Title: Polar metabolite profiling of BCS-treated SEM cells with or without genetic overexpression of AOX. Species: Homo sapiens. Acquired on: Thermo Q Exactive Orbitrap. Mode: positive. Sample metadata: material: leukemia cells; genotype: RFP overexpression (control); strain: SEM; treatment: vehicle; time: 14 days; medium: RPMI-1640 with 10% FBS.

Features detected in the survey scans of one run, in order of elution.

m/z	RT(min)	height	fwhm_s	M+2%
193.002	5.82	4.3e4	15	-
197.044	5.82	4.1e4	6	-
266.088	5.84	2.1e5	19	-
173.055	5.84	1.7e5	28	-
293.040	5.84	9.2e4	21	-
173.165	5.84	9.0e4	16	-
361.123	5.84	5.0e4	15	-
515.411	5.84	4.9e4	15	-
199.096	5.84	4.8e4	15	-
216.195	5.84	4.8e4	12	-
759.214	5.84	4.8e4	15	-
297.241	5.84	4.7e4	19	-
287.221	5.84	4.6e4	28	-
142.050	5.84	4.6e4	13	-
174.112	5.84	4.4e4	25	-
746.564	5.84	4.1e4	24	-
239.139	5.86	5.7e5	70	-
788.609	5.86	2.6e5	32	-
760.576	5.86	1.9e5	24	29
245.065	5.86	1.6e5	24	-
189.050	5.86	8.7e4	19	-
732.998	5.86	8.7e4	21	-
188.055	5.86	6.9e4	31	-
203.062	5.86	5.8e4	32	-
147.091	5.86	5.5e4	37	-
538.163	5.86	4.9e4	15	-
202.144	5.86	4.9e4	21	-
283.189	5.86	4.8e4	12	-
332.146	5.86	4.3e4	15	-
227.102	5.86	4.3e4	30	-
230.139	5.86	4.2e4	6	-
186.149	5.86	4.2e4	15	-
112.050	5.89	5.1e5	12	-
283.037	5.89	2.8e5	43	-
250.987	5.89	2.6e5	67	-
130.086	5.89	2.6e5	19	-
284.098	5.89	1.0e5	10	-
203.055	5.89	8.2e4	24	-
496.938	5.89	7.7e4	10	-
421.958	5.89	6.9e4	16	-
664.453	5.89	6.7e4	61	-
219.174	5.89	5.3e4	28	-
233.174	5.89	5.2e4	82	-
189.087	5.89	5.0e4	10	-
85.028	5.89	4.9e4	21	-
109.101	5.89	4.9e4	84	-
421.320	5.89	4.2e4	19	-
146.980	5.91	3.0e5	98	-
130.061	5.91	1.8e5	22	-
106.086	5.91	1.5e5	16	-
680.472	5.91	9.7e4	56	-
227.183	5.91	8.8e4	62	-
207.061	5.91	7.8e4	13	-
732.548	5.91	6.1e4	10	-
648.457	5.91	5.4e4	47	-
270.315	5.91	5.2e4	40	-
186.112	5.91	5.1e4	24	-
813.677	5.91	4.3e4	12	-
310.221	5.91	4.3e4	7	-
533.442	5.91	4.2e4	29	-
154.050	5.91	4.0e4	72	-
269.099	5.94	3.4e5	59	-
404.980	5.94	2.0e5	18	-
229.198	5.94	1.2e5	61	-
118.122	5.94	9.8e4	7	-
830.898	5.94	7.6e4	78	-
164.143	5.94	6.1e4	33	-
383.216	5.94	5.7e4	16	-
175.148	5.94	5.5e4	80	-
703.567	5.94	4.6e4	16	-
189.039	5.94	4.6e4	9	-
272.185	5.94	4.4e4	31	-
263.075	5.96	4.3e5	24	-
172.133	5.96	1.7e5	81	-
313.175	5.96	9.2e4	25	-
212.164	5.96	8.5e4	70	-
154.086	5.96	6.7e4	80	-
227.139	5.96	5.9e4	40	-
338.155	5.96	5.4e4	10	-
152.070	5.96	5.1e4	73	-
95.060	5.96	4.9e4	12	-
253.154	5.96	4.9e4	55	-
402.964	5.96	4.8e4	13	-
294.115	5.96	4.7e4	24	-
107.070	5.96	4.7e4	12	-
179.127	5.96	4.2e4	10	-
195.076	5.96	4.0e4	13	-
127.073	5.99	5.8e5	12	-
162.076	5.99	3.0e5	19	-
206.066	5.99	1.9e5	34	-
204.086	5.99	1.8e5	56	-
118.080	5.99	1.7e5	15	-
224.076	5.99	1.5e5	25	-
139.124	5.99	1.4e5	21	-
532.439	5.99	1.2e5	56	-
852.879	5.99	1.0e5	22	-
198.149	5.99	9.0e4	53	-
459.069	5.99	8.0e4	41	-
193.133	5.99	7.6e4	68	-
173.128	5.99	6.9e4	15	-
